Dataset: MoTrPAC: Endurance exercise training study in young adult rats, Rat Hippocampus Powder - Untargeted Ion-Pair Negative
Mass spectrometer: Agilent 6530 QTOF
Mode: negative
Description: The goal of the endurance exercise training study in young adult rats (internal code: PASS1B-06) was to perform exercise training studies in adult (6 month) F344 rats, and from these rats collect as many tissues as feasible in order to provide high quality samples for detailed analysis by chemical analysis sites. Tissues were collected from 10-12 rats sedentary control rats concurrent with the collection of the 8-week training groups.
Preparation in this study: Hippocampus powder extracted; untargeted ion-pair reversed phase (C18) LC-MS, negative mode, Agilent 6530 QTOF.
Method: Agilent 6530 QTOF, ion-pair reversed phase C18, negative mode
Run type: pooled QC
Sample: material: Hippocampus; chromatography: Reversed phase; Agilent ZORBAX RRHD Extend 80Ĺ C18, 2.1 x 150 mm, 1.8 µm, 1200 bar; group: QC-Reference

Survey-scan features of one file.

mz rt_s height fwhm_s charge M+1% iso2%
717.049 793 1.3e3 10 - - -
883.055 793 1.0e3 10 - - -
724.046 793 9.3e2 7 - - -
933.030 793 8.0e2 12 - - -
612.031 793 7.9e2 16 - - -
784.037 793 7.1e2 15 - - -
728.044 793 6.6e2 15 - - -
785.039 794 1.6e3 12 - - -
735.045 794 1.6e3 9 - - -
737.037 794 1.5e3 10 - - -
657.034 794 1.3e3 6 - - -
595.997 794 1.1e3 32 - - -
579.034 794 1.1e3 14 - - -
947.033 794 1.1e3 4 - - -
899.048 794 1.0e3 11 - - -
597.015 794 9.4e2 9 - - -
816.047 794 7.4e2 9 - - -
820.052 794 7.3e2 6 - - -
939.057 794 7.3e2 18 - - -
989.068 794 7.0e2 7 - - -
768.049 794 6.5e2 14 - - -
679.036 795 1.7e3 9 - - -
619.029 795 1.7e3 33 - - -
813.049 795 1.6e3 11 - - -
653.045 795 1.5e3 26 - - -
769.038 795 1.4e3 13 - - -
733.040 795 1.3e3 14 - - -
613.031 795 1.2e3 30 - - -
699.050 795 1.1e3 16 - - -
112.986 795 1.1e3 22 - - -
702.036 795 1.1e3 11 - - -
642.036 795 1.0e3 10 - - -
818.050 795 6.8e2 7 - - -
982.036 795 6.6e2 8 - - -
759.034 796 1.5e3 16 - - -
709.036 796 1.4e3 21 - - -
955.047 796 1.2e3 10 - - -
921.046 796 1.1e3 9 - - -
907.049 796 1.1e3 13 - - -
545.024 796 1.1e3 12 - - -
933.059 796 1.0e3 8 - - -
577.029 796 8.8e2 33 - - -
668.068 796 7.8e2 9 - - -
575.032 796 7.6e2 13 - - -
626.035 796 7.1e2 16 - - -
973.071 796 6.3e2 7 - - -
1054.699 796 5.9e2 9 - - -
769.055 797 1.6e3 18 - - -
849.054 797 1.3e3 10 - - -
873.042 797 1.3e3 14 - - -
919.045 797 1.2e3 11 - - -
554.009 797 1.1e3 56 - - -
969.056 797 1.0e3 11 - - -
1003.059 797 9.6e2 16 - - -
569.023 797 8.2e2 14 - - -
995.053 797 8.2e2 7 - - -
692.056 797 7.7e2 7 - - -
995.973 797 7.3e2 25 - - -
1165.926 797 6.8e2 15 - - -
860.046 797 6.7e2 10 - - -
650.036 797 6.2e2 14 - - -
1017.068 797 5.9e2 11 - - -
624.026 797 5.8e2 14 - - -
865.050 798 1.6e3 17 - - -
657.046 798 1.3e3 7 - - -
667.043 798 1.3e3 10 - - -
607.037 798 1.2e3 13 - - -
829.047 798 1.2e3 11 - - -
905.052 798 1.1e3 4 - - -
824.040 798 1.0e3 11 - - -
642.045 798 8.3e2 13 - - -
682.029 798 7.7e2 6 - - -
660.034 798 7.5e2 6 - - -
884.051 798 7.2e2 10 - - -
882.050 798 6.2e2 11 - - -
691.038 799 1.8e3 11 - - -
629.029 799 1.4e3 6 - - -
649.043 799 1.3e3 15 - - -
623.038 799 1.2e3 13 - - -
937.059 799 1.1e3 11 - - -
662.033 799 8.1e2 20 - - -
654.028 799 7.5e2 8 - - -
756.067 799 7.4e2 5 - - -
991.051 799 6.5e2 12 - - -
741.045 800 2.1e3 11 - - -
665.038 800 1.9e3 28 - - -
701.033 800 1.6e3 16 - - -
689.042 800 1.5e3 49 - - -
694.043 800 1.1e3 23 - - -
688.043 800 1.1e3 8 - - -
813.067 800 1.0e3 9 - - -
961.043 800 9.4e2 19 - - -
646.038 800 8.9e2 8 - - -
785.052 801 1.7e3 4 - - -
815.044 801 1.6e3 14 - - -
551.032 801 1.5e3 36 - - -
827.052 801 1.4e3 8 - - -
651.032 801 1.4e3 24 - - -
661.038 801 1.4e3 16 - - -
687.039 801 1.4e3 4 - - -
611.027 801 1.3e3 19 - - -
861.046 801 1.3e3 21 - - -
885.040 801 1.3e3 12 - - -
736.045 801 1.2e3 13 - - -
690.038 801 1.2e3 17 - - -
925.062 801 9.4e2 11 - - -
712.048 801 9.3e2 15 - - -
959.057 801 8.1e2 15 - - -
867.039 802 1.5e3 7 - - -
675.044 802 1.5e3 14 - - -
709.049 802 1.5e3 7 - - -
641.026 802 1.3e3 7 - - -
927.059 802 1.2e3 39 - - -
943.051 802 1.1e3 6 - - -
652.031 802 1.1e3 8 - - -
858.049 802 9.3e2 9 - - -
708.038 802 9.3e2 13 - - -
979.055 802 7.5e2 16 - - -
1011.055 802 6.9e2 8 - - -
1031.079 802 6.1e2 6 - - -
713.041 803 2.2e3 35 - - -
697.040 803 2.0e3 15 - - -
773.039 803 1.8e3 27 - - -
641.038 803 1.4e3 44 - - -
899.038 803 1.4e3 19 - - -
913.053 803 1.3e3 19 - - -
931.061 803 1.1e3 18 - - -
621.040 803 1.1e3 9 - - -
935.052 803 1.1e3 21 - - -
907.066 803 1.1e3 5 - - -
923.050 803 9.4e2 16 - - -
920.046 803 7.6e2 14 - - -
771.049 804 2.0e3 12 - - -
777.040 804 1.8e3 14 - - -
767.056 804 1.6e3 7 - - -
693.042 804 1.6e3 26 - - -
631.025 804 1.5e3 20 - - -
879.046 804 1.5e3 12 - - -
770.052 804 1.4e3 15 - - -
625.037 804 1.2e3 13 - - -
738.048 804 1.2e3 19 - - -
961.062 804 1.2e3 10 - - -
917.044 804 1.2e3 11 - - -
636.017 804 1.1e3 20 - - -
696.045 804 1.1e3 25 - - -
595.032 804 1.0e3 33 - - -
862.064 804 8.0e2 10 - - -
670.050 804 7.4e2 9 - - -
634.038 804 6.7e2 9 - - -
614.032 804 6.7e2 6 - - -
795.047 805 2.1e3 31 - - -
723.042 805 1.7e3 41 - - -
797.052 805 1.6e3 9 1 60 94
749.051 805 1.6e3 24 - - -
803.038 805 1.5e3 20 1 69 -
833.041 805 1.5e3 16 - - -
699.035 805 1.4e3 17 - - -
707.045 805 1.3e3 9 - - -
623.031 805 1.2e3 5 - - -
639.025 805 1.2e3 10 - - -
971.062 805 1.1e3 21 - - -
941.070 805 1.0e3 16 - - -
599.034 805 1.0e3 6 - - -
637.036 805 1.0e3 19 - - -
744.050 805 9.3e2 9 - - -
776.047 805 9.2e2 22 - - -
794.044 805 9.1e2 19 - - -
748.047 805 7.9e2 11 - - -
934.037 805 7.8e2 8 - - -
739.047 806 1.8e3 17 - - -
599.259 806 1.7e3 5 - - -
919.055 806 1.5e3 17 - - -
895.053 806 1.5e3 24 - - -
645.038 806 1.5e3 16 - - -
750.036 806 1.2e3 10 - - -
587.021 806 1.2e3 31 - - -
599.018 806 1.1e3 7 - - -
814.052 806 1.0e3 9 - - -
969.046 806 8.5e2 5 - - -
555.017 806 7.0e2 6 - - -
486.876 807 2.2e3 9 - - -
725.044 807 1.7e3 9 - - -
817.052 807 1.7e3 17 - - -
737.050 807 1.7e3 18 - - -
643.044 807 1.6e3 15 - - -
645.027 807 1.6e3 24 1 43 -
905.058 807 1.4e3 12 - - -
458.240 807 1.4e3 5 - - -
593.024 807 1.3e3 41 - - -
915.061 807 1.3e3 19 - - -
887.053 807 1.1e3 10 - - -
808.059 807 9.0e2 8 - - -
989.075 807 7.4e2 8 - - -
729.036 808 1.9e3 48 - - -
316.921 808 1.9e3 17 - - -
695.038 808 1.7e3 36 - - -
863.053 808 1.7e3 34 - - -
881.053 808 1.7e3 35 - - -
679.037 808 1.6e3 21 - - -
673.030 808 1.5e3 28 - - -
667.031 808 1.5e3 5 - - -
911.044 808 1.4e3 13 - - -
854.192 808 1.2e3 6 - - -
957.050 808 9.6e2 36 - - -
852.050 808 9.5e2 10 - - -
605.033 808 8.8e2 11 - - -
842.041 808 8.5e2 6 - - -
967.060 808 8.3e2 20 - - -
922.053 808 7.3e2 10 - - -
741.035 809 2.2e3 14 - - -
801.044 809 2.2e3 25 1 77 -
705.043 809 1.9e3 14 1 54 -
745.041 809 1.9e3 33 - - -
671.042 809 1.8e3 18 - - -
819.051 809 1.8e3 30 - - -
817.042 809 1.7e3 9 - - -
827.042 809 1.7e3 6 - - -
899.057 809 1.7e3 17 - - -
669.030 809 1.6e3 18 1 59 -
897.060 809 1.5e3 7 - - -
792.046 809 1.5e3 26 - - -
653.034 809 1.3e3 15 - - -
635.025 809 1.2e3 18 - - -
840.055 809 1.2e3 20 - - -
716.042 809 1.2e3 17 - - -
762.054 809 1.1e3 11 - - -
617.032 809 1.0e3 12 - - -
933.058 809 1.0e3 15 - - -
925.047 809 1.0e3 20 - - -
939.053 809 9.7e2 16 - - -
945.061 809 9.7e2 8 1 61 -
886.042 809 8.6e2 10 - - -
779.045 810 2.0e3 36 - - -
861.057 810 1.9e3 26 - - -
843.051 810 1.9e3 7 1 36 -
755.047 810 1.9e3 46 - - -
727.033 810 1.8e3 30 - - -
663.030 810 1.8e3 40 - - -
885.061 810 1.7e3 33 - - -
651.029 810 1.7e3 22 - - -
825.050 810 1.6e3 28 - - -
883.055 810 1.5e3 19 - - -
691.047 810 1.5e3 13 - - -
758.050 810 1.4e3 28 - - -
812.062 810 1.2e3 12 - - -
692.046 810 1.2e3 30 - - -
724.041 810 1.2e3 13 - - -
609.024 810 1.0e3 9 - - -
730.058 810 9.5e2 17 - - -
985.080 810 7.5e2 13 - - -
725.036 811 2.2e3 10 - - -
787.046 811 2.0e3 46 - - -
855.052 811 1.8e3 43 - - -
743.050 811 1.6e3 20 - - -
767.043 811 1.6e3 43 - - -
687.036 811 1.6e3 10 1 59 -
909.060 811 1.4e3 27 1 72 -
871.055 811 1.4e3 18 - - -
891.053 811 1.4e3 31 - - -
772.046 811 1.2e3 14 - - -
680.046 811 1.0e3 8 - - -
904.036 811 7.7e2 6 - - -
869.059 812 2.2e3 41 - - -
793.049 812 1.9e3 43 - - -
731.030 812 1.7e3 24 - - -
901.058 812 1.7e3 35 - - -
673.040 812 1.6e3 31 - - -
728.049 812 1.6e3 9 - - -
867.057 812 1.6e3 31 - - -
659.038 812 1.5e3 50 - - -
887.068 812 1.5e3 13 - - -
647.026 812 1.4e3 6 - - -
730.045 812 1.2e3 17 - - -
637.023 812 1.2e3 9 - - -
628.035 812 1.0e3 16 - - -
660.052 812 1.0e3 19 - - -
955.064 812 1.0e3 27 - - -
567.015 812 8.8e2 20 - - -
1039.038 812 8.2e2 6 - - -
940.063 812 7.4e2 16 - - -
577.022 812 6.7e2 8 - - -
807.055 813 2.2e3 10 - - -
739.039 813 2.2e3 25 - - -
845.054 813 1.8e3 33 - - -
677.035 813 1.6e3 20 - - -
794.036 813 1.4e3 5 - - -
744.053 813 1.4e3 11 - - -
778.056 813 1.1e3 25 - - -
848.049 813 8.5e2 6 - - -
511.019 813 8.4e2 12 - - -
785.053 814 2.2e3 18 1 55 -
775.043 814 2.2e3 38 - - -
783.045 814 2.1e3 15 - - -
695.034 814 1.9e3 24 - - -
807.044 814 1.8e3 23 - - -
803.052 814 1.8e3 29 - - -
875.045 814 1.8e3 23 - - -
859.049 814 1.7e3 38 - - -
724.050 814 1.3e3 16 - - -
657.028 814 1.3e3 21 - - -
907.067 814 1.3e3 29 - - -
619.020 814 1.1e3 6 - - -
937.076 814 1.0e3 9 - - -
686.040 814 9.7e2 21 - - -
646.039 814 8.8e2 8 - - -
579.021 814 7.5e2 7 - - -
556.988 814 6.7e2 6 - - -
759.048 815 2.1e3 23 1 67 -
763.041 815 2.1e3 34 1 55 -
805.051 815 2.1e3 26 - - -
709.035 815 2.0e3 24 - - -
801.051 815 1.9e3 17 - - -
735.045 815 1.9e3 19 - - -
697.036 815 1.7e3 13 - - -
849.057 815 1.7e3 29 - - -
921.059 815 1.4e3 22 - - -
796.042 815 1.3e3 25 - - -
447.134 815 1.3e3 9 - - -
649.031 815 1.3e3 18 - - -
816.068 815 1.3e3 10 - - -
469.029 815 1.2e3 22 - - -
884.069 815 1.2e3 17 - - -
945.054 815 1.0e3 9 - - -
484.276 815 1.0e3 11 - - -
896.052 815 7.4e2 17 - - -
950.068 815 5.9e2 14 - - -
821.049 816 2.2e3 44 1 58 -
731.040 816 2.0e3 17 1 52 97
769.040 816 1.9e3 37 - - -
719.030 816 1.8e3 37 - - -
747.041 816 1.8e3 16 - - -
683.033 816 1.7e3 20 - - -
903.057 816 1.6e3 33 - - -
947.063 816 1.3e3 31 - - -
874.060 816 1.2e3 31 - - -
667.033 816 1.2e3 11 - - -
768.051 816 1.2e3 25 - - -
718.037 816 1.2e3 10 - - -
706.046 816 1.1e3 20 - - -
844.064 816 1.1e3 8 - - -
890.063 816 1.1e3 18 - - -
115.921 816 1.1e3 8 - - -
746.044 816 1.1e3 8 - - -
672.050 816 1.0e3 17 - - -
676.050 816 9.6e2 12 - - -
880.051 816 9.4e2 19 - - -
961.073 816 9.2e2 10 - - -
611.030 816 9.2e2 13 - - -
595.024 816 7.5e2 10 - - -
999.040 816 7.5e2 14 - - -
703.039 817 2.2e3 35 1 52 -
445.199 817 2.2e3 5 - - -
775.053 817 2.2e3 8 - - -
789.049 817 2.1e3 29 1 68 99
839.055 817 1.9e3 25 - - -
743.040 817 1.8e3 15 - - -
827.052 817 1.8e3 10 - - -
763.032 817 1.7e3 10 - - -
813.048 817 1.7e3 34 - - -
671.032 817 1.4e3 9 - - -
830.054 817 1.3e3 13 - - -
865.061 817 1.3e3 27 - - -
877.065 817 1.3e3 20 - - -
951.078 817 1.1e3 7 - - -
892.074 817 1.0e3 15 - - -
906.071 817 8.1e2 9 - - -
1001.054 817 8.1e2 15 - - -
987.072 817 8.0e2 11 - - -
571.012 817 6.8e2 6 - - -
664.355 817 6.7e2 6 - - -
968.091 817 6.7e2 8 - - -
824.050 818 2.0e3 32 - - -
693.038 818 1.8e3 14 - - -
707.037 818 1.7e3 21 - - -
687.027 818 1.7e3 18 - - -
722.045 818 1.6e3 14 - - -
871.050 818 1.5e3 23 - - -
685.031 818 1.4e3 41 - - -
756.055 818 1.3e3 24 - - -
661.033 818 1.3e3 31 - - -
886.060 818 1.2e3 28 - - -
913.069 818 1.2e3 26 - - -
647.033 818 1.0e3 11 - - -
930.067 818 1.0e3 12 - - -
922.040 818 7.6e2 8 - - -
823.048 819 2.2e3 32 - - -
773.048 819 2.1e3 42 - - -
757.040 819 2.0e3 48 - - -
761.045 819 1.9e3 36 - - -
783.056 819 1.8e3 14 - - -
709.045 819 1.8e3 9 - - -
889.052 819 1.6e3 29 - - -
828.052 819 1.5e3 14 - - -
788.047 819 1.3e3 38 - - -
846.058 819 1.2e3 26 - - -
864.063 819 1.2e3 13 - - -
963.066 819 1.0e3 25 - - -
359.184 819 9.9e2 9 - - -
674.045 819 9.8e2 18 - - -
678.036 819 9.4e2 12 - - -
